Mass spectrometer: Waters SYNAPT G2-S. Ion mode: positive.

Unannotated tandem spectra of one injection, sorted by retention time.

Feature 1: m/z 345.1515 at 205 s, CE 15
#,Ion m/z,RA
1,345.156,64
2,286.175,69
3,253.080,54
4,185.025,83
5,184.073,65
6,151.040,54
7,139.885,53
8,128.062,100
9,121.989,82
10,121.104,54

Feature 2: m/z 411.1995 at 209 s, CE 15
#,Ion m/z,RA
1,411.200,100
2,397.258,52
3,369.066,61
4,236.175,79
5,235.167,79
6,235.131,54
7,205.018,56
8,193.054,64
9,149.005,57
10,104.064,79

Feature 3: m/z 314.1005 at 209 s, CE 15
#,Ion m/z,RA
1,233.056,56
2,215.121,56
3,211.074,57
4,158.062,57
5,148.048,56
6,147.046,100
7,146.060,58
8,145.059,66
9,141.069,65
10,128.061,61

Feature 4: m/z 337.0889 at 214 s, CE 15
#,Ion m/z,RA
1,290.176,97
2,233.869,81
3,198.988,98
4,196.022,70
5,159.067,70
6,155.059,69
7,135.117,84
8,134.989,95
9,128.072,100
10,117.071,64

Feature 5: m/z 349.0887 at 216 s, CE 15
#,Ion m/z,RA
1,328.144,89
2,230.962,100
3,227.109,66
4,224.987,90
5,210.137,71
6,205.084,69
7,174.090,65
8,167.072,66
9,146.061,63
10,113.962,60

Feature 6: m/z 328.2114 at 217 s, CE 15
#,Ion m/z,RA
1,328.216,19
2,247.028,20
3,245.894,29
4,227.885,28
5,210.022,31
6,209.871,100
7,199.110,19
8,177.093,18
9,144.104,32
10,123.960,25

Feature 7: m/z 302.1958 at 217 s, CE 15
#,Ion m/z,RA
1,302.200,90
2,285.073,83
3,245.171,58
4,227.886,71
5,220.031,46
6,180.103,81
7,159.082,41
8,129.071,41
9,110.096,47
10,108.082,100

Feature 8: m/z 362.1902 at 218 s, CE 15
#,Ion m/z,RA
1,298.223,100
2,283.269,23
3,240.131,30
4,233.043,35
5,222.109,20
6,208.007,24
7,201.954,21
8,166.091,24
9,158.088,22
10,142.067,41

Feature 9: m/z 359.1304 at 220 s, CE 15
#,Ion m/z,RA
1,318.989,74
2,279.087,68
3,239.040,68
4,223.042,81
5,221.084,68
6,217.983,75
7,215.824,62
8,178.061,75
9,166.084,100
10,135.117,80

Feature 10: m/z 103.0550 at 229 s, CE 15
#,Ion m/z,RA
1,103.058,100
2,103.055,60

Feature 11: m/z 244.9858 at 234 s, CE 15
#,Ion m/z,RA
1,226.789,61
2,217.084,70
3,198.070,68
4,191.116,63
5,174.105,61
6,133.983,68
7,131.087,68
8,130.910,61
9,130.065,100
10,114.029,60

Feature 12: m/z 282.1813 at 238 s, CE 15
#,Ion m/z,RA
1,240.082,74
2,225.158,81
3,207.107,81
4,200.081,72
5,195.050,72
6,183.098,70
7,169.062,100
8,131.085,89
9,131.048,85
10,130.081,70
